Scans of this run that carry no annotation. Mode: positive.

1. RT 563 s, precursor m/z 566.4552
86.095;32
98.983;90
117.089;109
132.102;194
147.120;46
175.134;123
267.183;67
281.297;300
282.280;1000
283.283;232
284.286;44
299.309;266
300.312;68
309.323;115
310.312;941
311.313;209
327.337;225
328.340;50
547.556;58
563.388;45
564.387;61

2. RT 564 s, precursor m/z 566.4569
84.921;37
106.848;46
111.115;42
117.091;98
132.104;152
135.114;47
137.113;38
146.112;55
175.133;137
191.139;35
248.250;36
267.174;68
273.185;36
281.294;191
282.246;58
282.280;991
283.284;171
299.306;402
309.324;157
310.311;1000
311.315;140
312.285;45
327.337;227
328.340;93
435.362;59
531.488;37
564.284;37
566.450;35

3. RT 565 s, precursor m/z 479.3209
98.984;1000
116.992;90
267.173;153
268.177;36
435.359;151
436.364;88
479.325;117

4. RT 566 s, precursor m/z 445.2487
83.086;257
93.064;229
95.082;382
105.073;236
139.077;1000
149.101;236
165.049;201
165.163;368
166.091;208
175.136;208
177.091;319
189.079;257
203.109;507
204.116;396
217.123;535
278.119;215
289.293;333
307.294;368
371.354;229
399.220;319
399.252;285
417.372;285
427.360;208
428.361;326
429.366;826
431.350;236
443.283;306
443.334;965

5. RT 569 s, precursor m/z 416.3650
111.118;28
121.067;36
123.081;58
150.068;196
151.074;795
152.077;39
153.082;44
164.087;49
177.090;89
191.105;207
192.111;74
205.124;58
317.263;25
414.387;50
416.366;1000

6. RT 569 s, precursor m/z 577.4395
87.044;87
89.060;90
101.059;77
117.092;164
125.097;79
150.115;111
165.087;90
179.144;82
184.076;148
198.913;92
207.127;79
221.138;113
238.937;100
240.238;100
257.914;98
258.164;100
279.229;77
325.074;87
411.865;106
457.341;182
517.424;106
518.444;132
529.287;79
558.427;87
574.448;106
575.421;156
575.468;177
577.438;1000

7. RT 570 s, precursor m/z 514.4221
87.044;130
89.063;395
98.984;319
116.996;168
132.091;146
185.124;178
199.145;130
203.149;146
250.137;189
281.054;184
416.376;162
423.255;162
431.347;200
440.419;141
441.430;189
457.365;168
467.345;146
467.955;157
468.229;157
468.423;979
469.337;178
472.408;162
494.496;330
511.363;200
511.405;184
512.393;189
512.496;276
514.425;1000

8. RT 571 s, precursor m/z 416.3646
123.080;23
150.067;100
151.075;605
152.081;72
177.091;39
191.105;140
205.120;39
416.365;1000

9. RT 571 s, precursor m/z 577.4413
81.070;112
85.094;100
87.043;115
137.142;97
143.022;118
149.045;93
149.130;168
150.130;125
163.122;103
163.151;118
189.098;93
271.208;109
280.254;100
311.197;112
324.811;125
327.279;106
329.250;122
358.267;103
382.370;97
413.290;97
415.262;103
457.380;103
556.519;115
574.359;115
574.506;103
575.381;274
575.458;171
577.442;1000

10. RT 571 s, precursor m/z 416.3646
123.081;28
150.066;89
151.075;577
152.080;63
177.091;50
191.107;124
205.123;27
416.365;1000

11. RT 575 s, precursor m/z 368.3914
117.091;64
158.082;33
160.101;106
172.102;115
173.105;33
185.115;57
186.115;31
187.120;133
188.128;55
213.131;66
237.105;49
251.198;31
254.219;62
259.063;33
268.298;53
275.206;68
284.972;66
285.000;47
296.339;47
298.302;51
354.308;86
358.873;53
366.153;57
368.389;1000

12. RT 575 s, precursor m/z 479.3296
98.984;1000
116.994;117
267.171;227
435.362;120
436.361;62
437.370;30
479.325;279

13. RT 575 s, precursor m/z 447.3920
81.068;57
83.088;66
97.098;71
135.080;363
139.074;125
147.019;55
149.021;62
163.077;284
163.145;55
165.092;434
175.150;64
177.115;99
179.119;93
202.134;57
206.181;68
221.113;59
263.272;68
289.286;82
353.249;68
390.261;64
399.395;103
404.359;55
429.313;60
429.365;190
430.369;128
445.242;1000
445.311;137
445.359;288

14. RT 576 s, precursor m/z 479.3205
98.983;1000
116.994;92
267.171;97
435.361;105
436.372;30
479.322;192

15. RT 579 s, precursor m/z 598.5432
87.044;154
88.046;90
95.089;123
99.082;105
111.114;135
117.090;145
119.085;123
129.096;133
135.115;96
144.088;96
165.126;96
175.143;160
196.136;90
205.115;166
213.010;126
215.151;108
233.172;102
253.258;111
257.927;151
299.260;1000
300.266;262
313.190;90
321.237;301
371.237;130
389.249;123
399.206;126
504.402;111
595.464;102

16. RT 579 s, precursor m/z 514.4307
80.974;182
83.088;182
84.042;195
95.087;164
98.060;176
98.984;629
100.890;151
112.073;220
117.090;195
136.083;157
158.953;258
165.092;283
194.969;182
218.857;195
256.266;277
295.897;220
301.131;189
304.972;176
351.116;182
435.357;145
457.342;264
466.371;145
468.427;956
469.435;208
496.400;176
511.410;151
512.495;497
514.426;1000

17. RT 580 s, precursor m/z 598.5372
87.043;328
99.083;160
101.061;98
117.090;104
120.081;98
124.084;107
144.078;83
166.127;92
168.069;89
175.131;104
186.121;104
215.147;83
229.146;118
231.118;107
235.166;101
238.846;104
240.845;89
261.836;107
265.256;83
283.265;367
284.265;107
299.256;1000
300.269;260
311.332;86
313.203;95
581.414;112
595.549;115
596.541;118

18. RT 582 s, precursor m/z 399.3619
89.057;65
97.055;76
98.071;70
109.065;90
111.087;47
131.082;85
135.115;105
163.109;36
165.162;54
231.125;63
231.175;58
231.251;61
241.210;56
243.204;49
259.159;78
295.013;40
299.152;56
303.305;103
323.257;58
397.246;65
397.305;72
397.390;112
399.366;1000

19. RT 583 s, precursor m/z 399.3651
80.055;48
97.062;162
101.094;99
109.062;131
133.103;114
137.131;77
147.102;60
163.151;74
203.182;94
215.183;77
247.242;57
269.072;65
299.160;88
323.191;97
327.199;80
353.227;57
355.185;60
359.196;80
380.311;51
381.350;91
382.347;62
397.356;99
399.364;1000

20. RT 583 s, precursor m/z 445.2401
83.083;74
85.101;79
97.104;90
107.088;123
109.104;95
124.120;69
135.082;238
137.135;65
139.077;72
147.086;90
154.069;120
165.094;69
166.089;56
177.112;74
179.144;93
189.069;86
203.177;60
307.305;69
331.260;107
342.331;56
359.043;69
399.239;102
418.819;65
427.360;111
429.373;160
431.373;65
443.305;125
445.243;1000

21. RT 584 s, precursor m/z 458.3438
115.082;99
137.012;87
137.044;111
163.051;90
165.087;93
173.002;102
187.034;63
200.199;126
207.134;96
217.117;93
219.099;60
219.207;90
223.118;78
227.142;63
289.151;78
313.286;81
339.141;54
354.230;57
369.221;72
391.306;87
416.357;48
452.399;66
456.227;57
456.378;48
458.349;1000

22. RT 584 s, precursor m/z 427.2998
79.053;48
85.100;45
109.102;85
135.119;152
145.098;79
147.108;47
159.114;77
163.112;128
165.091;1000
166.095;81
167.088;47
171.117;48
173.094;79
177.090;194
189.130;60
191.105;201
203.104;94
205.123;142
207.223;60
215.140;81
219.144;64
233.157;81
234.150;47
401.350;79
425.115;64
425.301;54
425.389;112
427.301;452

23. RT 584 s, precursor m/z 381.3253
87.044;65
111.036;39
161.102;41
161.968;59
177.171;92
187.122;69
190.042;67
195.080;65
196.121;45
197.109;43
198.128;65
199.120;61
203.124;69
211.123;335
212.130;37
213.143;51
239.146;45
262.186;47
301.270;73
319.285;63
321.148;67
337.223;51
337.262;35
338.342;116
364.284;41
374.798;76
381.327;1000

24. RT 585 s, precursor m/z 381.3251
87.043;25
89.058;55
109.099;28
153.090;26
177.115;39
185.108;19
186.115;62
187.125;28
196.098;36
197.104;35
199.122;18
203.134;38
211.124;199
212.125;36
215.136;35
284.251;28
320.680;22
322.229;39
334.145;25
337.162;31
337.224;48
340.294;22
341.747;27
362.295;27
363.314;59
364.308;41
367.238;29
381.326;1000

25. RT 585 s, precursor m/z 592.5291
101.056;79
117.088;124
160.075;129
173.118;82
205.122;94
229.004;106
253.861;112
269.142;106
310.302;103
329.355;94
334.243;97
352.126;118
352.244;138
356.069;88
390.420;124
426.112;94
433.299;82
576.515;126
588.932;88
589.356;241
589.915;129
590.294;85
590.363;147
590.433;100
590.470;191
590.509;109
590.571;85
592.523;1000

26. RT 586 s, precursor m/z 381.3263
87.047;34
107.087;26
148.109;29
172.098;19
173.108;34
175.132;22
177.113;22
178.825;21
182.089;19
185.125;29
186.113;58
188.032;23
197.101;27
198.109;26
199.118;48
200.129;27
209.080;24
211.123;212
212.129;54
213.128;23
225.024;28
262.189;28
277.101;22
281.209;25
336.136;29
338.341;26
379.173;26
381.326;1000

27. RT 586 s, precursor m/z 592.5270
99.079;66
117.089;70
124.945;68
165.088;105
212.172;61
247.172;70
257.920;53
276.169;94
291.269;55
294.248;72
299.074;129
321.172;53
334.238;121
400.211;59
434.316;53
462.337;74
530.388;59
546.439;68
560.320;68
589.344;111
589.381;70
589.446;64
589.570;96
590.316;55
590.363;57
590.466;74
590.556;64
592.532;1000

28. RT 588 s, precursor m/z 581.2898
81.030;64
85.103;64
87.045;104
117.089;96
144.059;66
185.138;60
190.927;52
202.913;90
219.176;86
244.181;84
253.111;54
283.264;76
292.990;54
311.128;52
327.297;125
427.668;62
429.376;133
452.363;1000
453.378;149
455.376;66
518.424;129
520.369;54
561.546;72
563.066;64
578.441;261
579.355;88
579.447;54
581.281;137

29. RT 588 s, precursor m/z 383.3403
79.055;44
99.079;71
145.091;37
172.105;61
174.110;74
177.157;66
185.116;101
186.114;91
187.123;407
189.124;41
190.923;54
195.092;42
197.106;49
199.090;37
199.123;39
200.132;44
211.127;71
213.137;96
218.003;76
226.142;56
233.174;49
269.091;37
285.957;47
314.858;52
365.225;62
381.227;103
381.325;769
383.342;1000

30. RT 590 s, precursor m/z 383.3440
87.043;35
124.043;35
128.106;35
158.116;31
171.137;51
173.106;45
173.136;30
174.111;50
175.112;31
176.112;34
178.922;37
186.119;93
187.123;142
188.121;30
197.107;70
199.060;42
199.120;34
200.132;92
201.117;30
213.136;86
228.752;52
261.161;29
314.303;29
338.337;42
341.203;39
381.220;85
381.332;372
383.343;1000

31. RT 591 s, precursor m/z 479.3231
98.984;911
116.994;103
123.115;36
124.936;55
128.103;37
157.083;30
171.015;35
222.988;32
252.873;32
255.224;45
267.171;116
273.267;49
307.841;43
333.154;35
336.932;40
404.665;40
423.254;35
435.354;36
435.378;46
436.361;37
451.172;35
476.249;36
476.351;29
476.430;58
477.302;36
477.419;97
479.324;1000

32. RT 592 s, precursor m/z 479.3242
85.102;27
98.984;746
100.986;31
124.936;28
144.820;40
147.002;24
153.000;26
177.101;40
207.173;34
257.269;34
267.169;137
282.277;30
311.136;69
311.300;28
312.131;51
381.331;26
409.027;27
415.991;27
435.361;121
436.360;49
460.451;27
476.406;76
477.420;25
479.323;1000

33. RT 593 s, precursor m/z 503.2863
89.057;42
123.113;32
165.091;53
165.928;42
166.092;38
192.066;34
195.140;45
264.276;25
299.183;39
309.275;61
333.213;31
340.281;34
353.225;25
443.284;31
447.275;23
457.275;95
458.279;39
459.332;23
463.350;41
482.349;41
484.349;32
500.335;28
500.470;25
500.704;29
500.997;26
501.343;175
501.386;85
503.284;1000

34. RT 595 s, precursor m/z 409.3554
83.048;83
98.983;107
115.080;53
185.101;61
186.115;123
187.123;445
190.996;77
199.170;77
200.120;61
203.240;99
204.121;75
209.108;85
252.023;75
347.194;61
349.280;67
366.985;53
367.038;75
394.346;45
406.708;43
407.202;131
407.381;93
409.359;1000

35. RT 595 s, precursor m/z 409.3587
89.056;44
97.065;32
125.142;40
150.134;32
160.103;25
172.100;81
173.109;60
181.192;39
186.119;32
187.126;69
199.122;84
209.098;35
213.136;19
242.280;40
245.212;36
261.143;28
288.024;27
292.151;19
297.049;39
322.275;35
365.291;31
391.107;31
393.259;23
394.321;21
407.092;22
407.179;20
407.273;29
409.359;1000

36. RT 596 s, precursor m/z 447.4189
91.056;44
98.971;121
133.088;62
139.150;42
163.140;50
165.087;50
165.166;44
167.110;62
174.113;44
184.154;54
200.130;48
221.144;50
251.133;66
336.106;48
341.135;74
359.029;62
393.222;56
399.236;87
400.229;74
400.257;46
402.416;46
429.384;64
445.021;78
445.131;62
445.242;1000
445.306;74
445.361;52
447.418;465

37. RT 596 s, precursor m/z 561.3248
97.098;68
124.086;353
125.089;128
135.118;78
137.055;60
165.092;214
166.097;70
179.103;66
187.057;82
256.264;80
265.236;64
278.922;70
282.275;181
292.281;64
299.332;72
300.285;91
310.284;66
310.314;109
327.346;91
344.283;62
435.386;78
515.319;124
528.428;60
545.499;85
550.845;60
559.377;697
559.520;107
561.325;1000

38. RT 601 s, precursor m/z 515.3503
84.045;97
138.092;61
177.103;94
228.233;83
264.243;75
283.254;47
341.202;88
391.195;66
392.209;69
440.358;83
454.416;64
471.288;55
482.749;80
494.396;44
512.324;52
512.497;64
513.305;138
513.361;122
515.354;1000

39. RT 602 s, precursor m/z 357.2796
80.054;79
81.068;73
107.088;135
119.086;117
137.137;126
143.059;85
145.099;158
147.087;152
169.119;76
187.144;70
198.134;76
211.154;97
214.172;76
215.184;176
217.185;103
221.165;123
230.164;100
235.164;70
239.172;79
247.171;164
248.174;85
251.184;132
275.200;135
283.167;76
297.260;85
355.241;223
355.278;114
357.275;1000

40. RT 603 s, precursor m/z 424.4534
89.058;82
159.116;75
161.128;54
195.122;82
200.201;136
205.191;54
211.025;45
218.170;70
249.261;56
256.264;52
271.266;49
321.338;70
340.306;42
354.425;63
378.329;54
382.402;45
385.330;70
403.346;70
403.894;40
405.345;49
406.268;70
408.336;52
422.127;61
422.192;47
422.387;70
424.452;1000

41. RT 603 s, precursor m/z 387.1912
95.043;117
127.075;198
136.120;127
139.111;122
153.139;132
247.231;112
341.197;371
342.201;162
385.263;782
385.298;1000

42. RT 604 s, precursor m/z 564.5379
132.098;119
165.092;110
167.095;73
169.995;77
212.101;66
245.226;73
252.265;238
252.317;84
264.268;1000
265.273;282
282.279;494
283.265;88
309.323;86
310.313;333
311.292;71
311.321;77
515.322;95
515.345;91
528.522;183
546.523;525
547.525;488
548.530;102
560.981;77
561.318;521
561.361;238
561.500;106
562.322;289
562.510;159

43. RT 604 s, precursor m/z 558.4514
87.045;125
124.086;80
126.068;62
132.101;43
145.086;43
153.093;47
164.061;55
165.090;149
175.075;45
178.120;48
178.170;41
187.061;39
203.104;48
246.149;56
247.149;40
254.259;55
280.155;45
292.158;102
329.153;41
411.278;41
412.885;40
458.268;54
512.382;40
515.322;63
555.878;44
556.376;124
556.461;41
558.447;1000

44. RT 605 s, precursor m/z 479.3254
98.984;158
124.938;61
187.044;33
203.101;19
203.179;27
240.823;35
247.136;26
252.047;22
267.160;22
311.142;24
379.122;27
412.926;26
416.308;19
435.351;58
465.376;24
476.403;63
477.240;20
477.358;29
477.424;40
479.322;1000

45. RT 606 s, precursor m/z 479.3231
81.067;37
98.983;391
116.993;51
124.938;135
129.091;31
169.079;55
177.113;37
197.000;35
214.074;52
216.184;32
222.975;31
268.175;41
301.187;34
304.130;37
311.132;107
315.103;31
333.208;52
339.157;35
360.257;44
375.686;38
434.949;38
435.365;55
465.371;29
476.390;35
476.416;41
477.291;46
477.411;81
479.324;1000

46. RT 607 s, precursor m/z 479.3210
98.984;228
116.993;24
124.937;25
127.149;27
133.102;21
155.019;26
176.999;17
182.012;20
191.897;28
195.086;23
195.118;27
231.122;31
267.168;45
273.129;24
283.288;24
311.139;70
361.239;22
435.361;21
436.365;24
436.964;21
437.363;27
438.380;24
476.409;50
477.216;18
477.299;32
477.420;59
477.494;18
479.324;1000

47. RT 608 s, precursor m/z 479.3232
97.100;19
98.984;192
121.106;17
153.144;18
169.187;30
179.112;19
195.177;23
203.107;23
241.122;28
267.175;39
279.012;16
311.128;56
312.988;42
315.286;19
357.238;16
365.124;16
367.175;20
392.366;18
427.912;22
431.347;16
435.360;37
465.375;17
476.286;17
476.431;34
477.275;25
477.317;21
477.411;17
479.324;1000

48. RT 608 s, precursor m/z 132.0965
86.096;1000
87.099;104
98.007;43
108.011;54
114.967;61
121.966;161

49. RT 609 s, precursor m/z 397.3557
107.084;25
130.156;28
145.879;36
171.101;42
185.117;31
187.122;103
188.123;35
190.898;27
198.208;18
199.127;18
200.132;20
213.130;30
227.201;27
293.150;21
354.302;27
355.206;37
368.710;20
379.315;25
382.334;30
395.157;33
395.212;21
395.239;17
395.359;18
397.357;1000

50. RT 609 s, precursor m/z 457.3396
133.097;45
165.086;98
195.097;47
209.106;63
215.022;49
219.122;49
220.211;43
278.216;55
288.836;33
289.155;33
291.851;53
311.292;33
318.995;33
407.194;47
408.979;43
411.270;82
415.012;51
454.356;35
454.407;72
455.215;59
455.426;117
457.340;1000

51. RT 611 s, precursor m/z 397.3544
117.953;19
123.115;44
149.118;30
174.117;69
186.112;37
187.125;200
188.126;60
193.015;22
200.131;33
215.186;32
223.174;40
245.117;22
295.099;33
309.225;39
327.209;50
341.017;19
360.300;67
366.152;28
377.332;24
395.162;57
395.196;63
395.241;54
395.277;26
395.331;32
395.401;30
397.357;1000

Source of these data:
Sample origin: Homo sapiens
Instrument: maXis
Study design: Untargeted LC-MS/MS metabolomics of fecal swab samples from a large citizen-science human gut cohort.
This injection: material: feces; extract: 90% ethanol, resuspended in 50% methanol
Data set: AmericanGut3K dataset
